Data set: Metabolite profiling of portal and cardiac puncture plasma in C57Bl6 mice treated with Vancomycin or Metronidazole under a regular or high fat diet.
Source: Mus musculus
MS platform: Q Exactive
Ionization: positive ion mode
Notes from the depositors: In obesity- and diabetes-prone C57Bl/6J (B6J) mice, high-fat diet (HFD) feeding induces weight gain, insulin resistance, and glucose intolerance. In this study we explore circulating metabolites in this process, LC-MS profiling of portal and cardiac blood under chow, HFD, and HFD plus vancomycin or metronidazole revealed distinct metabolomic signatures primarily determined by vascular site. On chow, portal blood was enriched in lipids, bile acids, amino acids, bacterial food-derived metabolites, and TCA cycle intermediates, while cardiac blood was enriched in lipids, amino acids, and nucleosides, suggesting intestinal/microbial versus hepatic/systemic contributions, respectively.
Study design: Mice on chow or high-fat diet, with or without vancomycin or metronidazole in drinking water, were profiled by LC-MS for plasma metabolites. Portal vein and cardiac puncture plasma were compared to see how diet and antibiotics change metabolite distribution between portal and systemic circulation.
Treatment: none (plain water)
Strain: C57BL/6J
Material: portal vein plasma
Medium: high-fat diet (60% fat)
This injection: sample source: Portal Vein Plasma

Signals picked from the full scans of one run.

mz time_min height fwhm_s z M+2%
132.101 7.63 1.1e6 2 - -
144.981 7.63 3.0e5 13 - -
115.122 7.63 1.9e5 13 - -
144.065 7.64 3.5e5 3 - -
141.000 7.64 2.5e5 15 - -
116.070 7.64 1.8e5 3 - -
173.200 7.64 3.4e5 13 - -
560.365 7.64 3.3e5 3 1 -
206.039 7.64 2.6e5 2 - -
145.169 7.64 2.5e5 13 - -
572.366 7.65 4.9e5 3 1 -
612.320 7.65 3.1e5 2 1 -
396.162 7.65 2.3e5 2 1 -
401.259 7.65 2.2e5 3 - -
590.355 7.65 2.0e5 2 1 -
538.384 7.66 2.7e6 3 1 5
550.384 7.66 2.1e6 3 1 -
90.976 7.66 1.4e6 1 - -
242.924 7.66 7.6e5 2 - -
180.903 7.66 6.4e5 2 - -
443.270 7.66 3.9e5 4 2 -
650.278 7.66 3.7e5 2 1 -
174.937 7.66 2.5e5 2 - -
158.921 7.66 6.7e5 2 - -
510.353 7.66 3.9e5 3 1 -
628.294 7.66 3.0e5 2 1 -
196.877 7.67 8.7e5 2 - -
189.051 7.67 2.8e5 3 - -
480.342 7.67 2.7e5 3 1 -
258.898 7.67 1.5e6 2 1 15
588.339 7.67 5.8e5 3 1 -
280.837 7.67 3.3e5 2 - -
174.895 7.68 1.3e6 4 - -
576.339 7.68 8.3e5 3 1 10
106.950 7.68 5.8e5 6 - -
342.858 7.68 3.8e5 3 - -
453.734 7.68 2.0e5 3 - -
190.911 7.68 2.7e6 5 - -
426.819 7.68 4.2e5 3 - -
123.927 7.68 4.0e5 1 - -
233.077 7.68 3.2e5 3 - -
364.798 7.68 2.3e5 2 - -
464.199 7.68 2.3e5 3 - -
212.851 7.68 1.6e6 4 - -
214.849 7.68 4.1e5 3 - -
510.780 7.68 3.1e5 3 - -
358.832 7.69 1.3e6 4 1 -
442.793 7.69 1.3e6 3 1 38
192.909 7.69 4.2e5 5 - -
374.806 7.70 1.5e6 3 1 42
526.755 7.70 1.0e6 3 1 41
252.044 7.70 7.0e5 4 - -
294.841 7.70 6.3e5 3 - -
626.688 7.70 5.4e5 2 - -
296.811 7.70 3.5e5 3 - -
126.920 7.70 3.3e5 4 - -
380.772 7.70 2.8e5 2 - -
612.711 7.70 2.1e5 3 - -
778.634 7.70 1.9e5 2 - -
458.767 7.70 2.4e6 3 1 44
542.729 7.70 1.8e6 3 1 66
546.725 7.70 2.4e5 2 - -
712.646 7.70 2.2e5 2 - -
462.764 7.70 2.2e5 2 - -
690.250 7.71 4.6e5 3 - -
610.713 7.71 3.8e5 3 - -
360.830 7.71 3.7e5 3 - -
694.673 7.71 3.5e5 2 - -
710.647 7.71 3.3e5 3 - -
642.252 7.71 2.2e6 3 1 12
730.244 7.71 2.1e6 3 1 -
726.212 7.71 6.7e5 3 - -
631.313 7.71 4.0e5 5 - -
210.881 7.71 3.5e5 3 - -
798.231 7.71 2.8e5 3 - -
628.686 7.71 2.8e5 3 - -
549.372 7.71 2.3e5 5 - -
124.928 7.71 2.3e5 3 - -
728.211 7.71 2.0e5 2 - -
71.808 7.71 1.8e5 3 - -
587.326 7.71 1.8e5 2 - -
207.206 7.72 3.1e5 7 - -
79.989 7.72 3.0e5 4 - -
120.065 7.72 2.0e6 1 - -
714.269 7.72 7.1e5 4 - -
710.238 7.72 1.9e5 3 1 -
702.212 7.72 1.9e5 2 - -
630.309 7.72 1.2e6 5 - -
618.252 7.72 7.1e5 3 1 21
732.243 7.72 5.1e5 3 1 32
586.324 7.72 4.1e5 4 - -
130.122 7.72 2.5e5 5 - -
506.358 7.72 2.4e5 3 - -
131.090 7.73 3.8e5 4 - -
750.210 7.73 3.6e5 3 1 -
715.273 7.73 2.2e5 3 - -
363.897 7.74 3.3e5 2 - -
86.096 7.74 1.5e6 5 1 -
666.252 7.74 1.2e6 3 1 15
584.307 7.74 1.0e6 4 1 -
279.937 7.74 3.5e5 3 - -
254.160 7.74 1.9e5 1 - -
719.334 7.75 2.7e5 1 - -
650.278 7.75 5.1e5 3 1 -
330.109 7.75 2.6e5 3 - -
347.923 7.75 2.5e5 3 - -
556.276 7.75 2.3e5 4 - -
223.971 7.76 9.4e5 3 - -
644.269 7.76 8.8e5 3 1 -
121.068 7.76 4.4e5 3 1 -
585.292 7.76 3.6e5 3 - -
261.926 7.76 3.6e5 3 - -
247.127 7.76 1.8e5 4 - -
180.002 7.76 1.2e6 3 - -
245.953 7.76 2.6e5 3 - -
90.976 7.76 2.3e5 1 - -
566.318 7.76 2.0e6 4 1 -
102.054 7.76 1.3e6 4 1 -
548.309 7.77 1.4e6 4 1 7
130.049 7.77 1.3e6 3 - -
74.060 7.77 7.5e5 4 - -
207.997 7.77 5.6e5 3 - -
628.294 7.77 5.6e5 3 - -
158.921 7.77 2.1e5 4 - -
164.028 7.77 2.6e5 2 - -
84.044 7.77 2.3e5 4 - -
532.278 7.77 2.2e5 2 - -
130.586 7.77 1.8e5 2 - -
612.320 7.78 2.1e5 3 - -
282.118 7.78 2.1e5 3 - -
532.335 7.79 4.2e5 3 1 -
376.205 7.79 1.8e5 2 2 -
626.278 7.80 5.0e5 3 1 -
106.049 7.80 2.1e6 1 - -
150.112 7.80 5.1e5 3 - -
130.086 7.80 3.8e5 4 - -
128.106 7.81 2.0e5 4 - -
165.987 7.81 4.4e5 3 - -
521.299 7.81 3.3e5 4 - -
130.082 7.81 3.0e5 5 - -
502.326 7.81 2.7e5 4 - -
560.290 7.82 8.5e5 4 1 -
508.337 7.82 8.1e5 4 - -
610.304 7.82 3.6e5 5 - -
181.961 7.82 2.3e5 3 - -
478.325 7.82 5.8e5 2 - -
246.168 7.83 1.1e6 5 - -
86.096 7.83 1.0e6 3 - -
124.999 7.83 1.9e5 3 - -
602.279 7.84 6.6e5 6 1 -
510.389 7.84 5.5e5 3 1 -
150.013 7.84 3.0e5 4 - -
509.341 7.84 2.7e5 2 - -
81.017 7.84 3.1e5 22 - -
88.039 7.84 3.1e5 3 - -
318.189 7.84 2.8e5 3 - -
777.980 7.84 2.8e5 4 2 -
465.784 7.84 2.1e5 1 - -
124.333 7.84 2.0e5 3 - -
159.964 7.84 1.9e5 3 - -
790.481 7.84 1.9e5 2 - -
124.082 7.84 8.4e5 4 - -
537.294 7.84 5.2e5 5 - -
499.345 7.85 2.4e6 4 1 -
478.327 7.85 4.1e5 2 1 -
465.283 7.85 3.7e5 3 - -
118.064 7.85 2.9e5 6 - -
599.435 7.86 2.2e5 5 - -
540.363 7.87 8.0e5 4 1 -
586.305 7.87 6.8e5 7 1 -
765.980 7.87 3.1e5 2 2 -
245.148 7.87 2.2e5 3 - -
540.303 7.87 1.8e5 5 - -
508.373 7.88 9.5e5 4 1 -
141.000 7.88 2.8e5 3 - -
556.276 7.88 2.2e5 3 - -
120.101 7.88 1.4e6 3 1 -
90.054 7.89 9.7e5 1 - -
116.106 7.89 1.8e5 4 - -
90.976 7.90 4.8e5 4 - -
167.153 7.90 4.3e5 62 - -
482.321 7.91 1.7e6 4 1 4
532.277 7.92 1.1e6 4 1 -
492.306 7.93 2.2e5 5 1 -
516.303 7.93 1.2e6 4 1 -
520.278 7.93 4.4e5 3 1 8
492.213 7.93 2.2e5 4 1 -
504.303 7.94 4.8e5 3 1 -
627.331 7.94 2.3e5 2 1 -
646.120 7.94 2.1e5 3 1 -
316.173 7.94 1.9e5 4 1 -
629.346 7.94 6.9e5 4 1 11
522.354 7.94 3.8e5 5 - -
372.049 7.94 3.7e5 3 1 -
562.323 7.94 3.0e5 5 1 13
758.562 7.94 2.4e5 10 - -
261.021 7.94 2.2e5 3 - -
578.133 7.94 2.1e5 3 1 -
356.075 7.95 1.6e6 3 1 -
202.118 7.95 1.6e6 6 - -
149.992 7.95 1.4e6 4 1 8
91.058 7.95 9.9e5 4 - -
520.314 7.95 8.4e5 3 1 8
313.033 7.95 7.4e5 3 1 -
165.966 7.95 4.4e5 3 - -
329.007 7.95 3.6e5 3 - -
653.346 7.95 2.2e5 4 - -
786.593 7.95 2.0e5 18 - -
245.047 7.95 6.5e5 3 1 -
504.339 7.96 1.4e6 3 1 4
120.101 7.96 9.3e5 3 - -
546.350 7.96 4.3e5 4 - -
467.105 7.96 2.1e5 3 1 -
348.068 7.96 1.8e6 6 1 -
615.367 7.96 4.5e5 3 1 9
370.049 7.96 3.6e5 5 1 -
506.262 7.96 8.2e5 3 1 9
601.316 7.96 2.9e5 3 1 -
534.314 7.97 3.3e5 3 1 -
468.306 7.97 2.5e6 4 1 4
490.288 7.97 1.4e6 3 1 3
550.288 7.98 2.3e5 3 1 -
512.332 7.98 5.7e5 4 1 -
132.065 7.98 3.7e5 1 - -
104.106 7.99 8.2e5 2 - -
131.117 7.99 3.6e5 3 1 -
355.279 7.99 1.1e6 4 1 -
118.060 7.99 2.6e5 3 - -
474.288 7.99 1.9e5 8 2 -
487.296 8.00 2.8e5 5 2 -
143.154 8.00 6.4e5 162 - -
75.099 8.01 4.6e5 11 - -
304.173 8.01 3.6e5 4 1 -
106.086 8.01 3.2e5 3 - -
173.077 8.01 3.4e5 14 1 -
114.091 8.02 9.8e5 3 1 -
143.117 8.03 2.0e6 4 1 -
165.099 8.03 2.6e5 3 1 -
102.127 8.04 1.5e6 10 - -
126.091 8.04 1.4e6 3 1 -
171.185 8.04 9.1e5 45 - -
130.086 8.04 4.6e5 1 - -
563.798 8.04 1.8e5 5 2 -
334.257 8.04 5.9e5 4 1 -
254.134 8.04 5.1e5 4 1 -
270.108 8.04 3.0e5 3 1 10
90.976 8.04 3.1e5 7 - -
217.103 8.04 2.3e5 13 - -
120.003 8.05 3.6e5 1 - -
429.243 8.05 1.9e5 5 - -
233.677 8.05 1.9e5 3 2 -
134.044 8.05 3.2e5 7 - -
204.675 8.05 1.9e5 4 2 -
163.132 8.06 6.5e5 40 - -
145.169 8.06 2.7e5 28 - -
354.137 8.07 3.3e5 3 1 -
146.979 8.07 2.7e5 26 - -
558.291 8.07 2.6e5 3 1 -
562.323 8.07 2.0e5 4 1 -
542.319 8.07 4.0e5 3 - -
534.293 8.08 5.1e5 4 1 9
87.055 8.08 2.9e5 4 - -
192.998 8.08 4.7e5 3 - -
647.815 8.08 2.8e5 3 1 -
546.350 8.08 2.8e5 3 - -
155.042 8.09 1.5e6 3 1 -
177.024 8.09 9.5e5 3 1 -
171.016 8.09 4.4e5 2 - -
152.067 8.09 2.9e5 2 - -
135.976 8.09 2.4e5 4 - -
120.003 8.09 9.4e5 3 1 -
213.037 8.09 2.4e5 2 - -
518.319 8.09 7.4e5 3 1 -
647.314 8.09 4.3e5 4 1 -
625.332 8.09 2.9e5 3 2 -
658.304 8.09 2.7e5 3 2 -
636.323 8.09 2.5e5 3 2 -
174.049 8.09 2.1e5 3 - -
427.300 8.10 4.3e5 4 2 -
346.007 8.10 2.3e5 6 1 -
175.082 8.10 2.5e5 3 1 -
496.803 8.11 2.0e5 6 2 -
348.745 8.11 1.9e5 4 2 -
76.075 8.12 2.0e6 1 - -
345.136 8.12 1.7e6 3 1 4
173.200 8.12 3.7e5 28 - -
496.301 8.13 3.8e5 7 1 -
75.099 8.13 4.4e5 11 - -
240.179 8.14 1.9e5 13 - -
167.012 8.15 2.1e5 18 - -
151.143 8.15 2.6e6 3 1 1
110.026 8.16 2.5e5 3 - -
131.053 8.17 1.8e6 2 - -
509.309 8.17 1.8e5 4 - -
272.206 8.17 4.4e5 5 - -
418.294 8.17 2.5e5 2 2 -
359.089 8.18 6.0e5 5 - -
546.350 8.18 2.2e5 5 - -
207.013 8.18 1.3e6 5 - -
239.147 8.18 2.6e5 26 - -
375.062 8.18 2.5e5 5 - -
124.086 8.18 2.0e5 9 - -
192.042 8.18 2.0e5 2 - -
488.164 8.19 1.1e6 3 1 -
127.049 8.19 6.4e5 3 - -
527.140 8.19 5.8e5 4 - -
315.125 8.19 1.3e6 4 1 -
171.075 8.19 8.7e5 4 1 -
244.586 8.19 6.9e5 4 2 -
219.096 8.19 4.5e5 4 - -
302.157 8.19 3.8e5 3 - -
102.054 8.19 3.0e5 3 - -
695.187 8.19 2.3e5 2 - -
222.987 8.19 2.3e5 5 - -
543.113 8.19 2.0e5 4 - -
101.070 8.20 2.0e6 4 - -
167.021 8.20 1.8e6 4 1 9
148.073 8.20 1.6e6 4 - -
170.055 8.20 5.4e5 4 - -
168.005 8.20 4.6e5 4 - -
526.120 8.20 2.6e5 3 - -
193.057 8.20 2.1e5 4 - -
337.107 8.20 6.0e5 4 - -
144.981 8.20 4.0e5 27 - -
116.065 8.20 3.2e5 1 - -
115.122 8.20 2.7e5 25 - -
510.146 8.20 2.1e5 4 - -
186.028 8.20 2.0e5 4 - -
131.046 8.21 2.8e5 4 - -
129.065 8.21 2.0e5 3 - -
265.099 8.21 1.8e5 1 - -
70.065 8.21 2.2e6 2 - -
247.165 8.21 1.2e6 10 - -
132.101 8.21 7.0e5 6 - -
203.138 8.22 8.4e5 3 1 -
183.073 8.22 2.0e5 3 - -
161.091 8.22 4.3e5 4 - -
391.281 8.23 2.0e5 7 - -
104.106 8.23 1.7e6 1 - -
171.148 8.24 7.5e5 11 - -
151.096 8.24 4.1e5 27 - -
518.816 8.24 2.7e5 7 - -
149.081 8.24 5.3e5 1 - -
240.100 8.24 4.8e5 4 1 -
160.034 8.24 3.9e5 3 - -
118.074 8.24 3.7e5 4 - -
361.138 8.25 8.3e5 4 1 5
506.204 8.25 2.4e5 2 - -
347.148 8.25 1.9e5 4 - -
138.052 8.25 5.5e5 3 - -
187.056 8.25 2.2e5 1 - -
362.130 8.25 1.9e5 2 1 -
248.168 8.25 1.9e5 4 - -
172.058 8.25 1.1e6 3 2 -
195.122 8.25 5.9e5 26 - -
398.090 8.25 4.0e5 3 1 10
301.119 8.25 3.8e5 3 1 -
382.117 8.26 4.4e5 3 1 -
180.571 8.26 2.8e5 3 - -
512.331 8.26 2.4e5 4 1 -
276.178 8.26 2.5e5 4 1 -
413.320 8.26 2.5e5 3 1 -
220.018 8.27 1.7e6 6 1 36
217.128 8.27 4.5e5 3 - -
135.101 8.27 2.9e5 30 - -
207.164 8.27 2.4e5 3 2 -
210.057 8.27 1.2e6 3 1 -
121.064 8.27 7.2e5 4 - -
218.047 8.27 4.5e5 4 - -
202.052 8.27 3.9e5 3 - -
187.057 8.27 2.8e5 2 - -
227.083 8.28 1.2e6 3 - -
104.101 8.28 5.7e5 2 - -
168.047 8.28 3.0e5 4 - -
371.106 8.28 4.5e5 2 - -
230.021 8.28 3.7e5 4 - -
191.102 8.29 1.8e5 3 - -
138.067 8.30 1.9e5 3 - -
392.255 8.31 1.3e6 2 1 -
245.179 8.32 3.8e5 3 - -
207.205 8.33 1.5e6 2 1 -
243.182 8.33 1.2e6 3 - -
106.107 8.34 2.0e5 1 - -
244.185 8.34 2.0e5 2 - -
199.156 8.34 2.9e5 2 - -
148.113 8.35 2.4e5 7 - -
365.114 8.36 1.0e6 4 1 -
100.075 8.36 2.6e5 62 - -
90.976 8.38 2.2e5 14 - -
102.127 8.38 1.3e6 2 - -
144.981 8.38 4.7e5 44 - -
541.330 8.38 1.9e5 5 - -
357.294 8.39 6.3e5 4 1 -
540.327 8.40 9.4e5 5 2 -
276.142 8.40 9.3e5 3 1 -
385.289 8.40 6.4e5 4 1 -
147.076 8.40 9.3e5 5 - -
288.142 8.41 2.1e5 3 - -
375.713 8.41 6.8e5 4 2 -
347.147 8.42 3.7e5 6 1 -
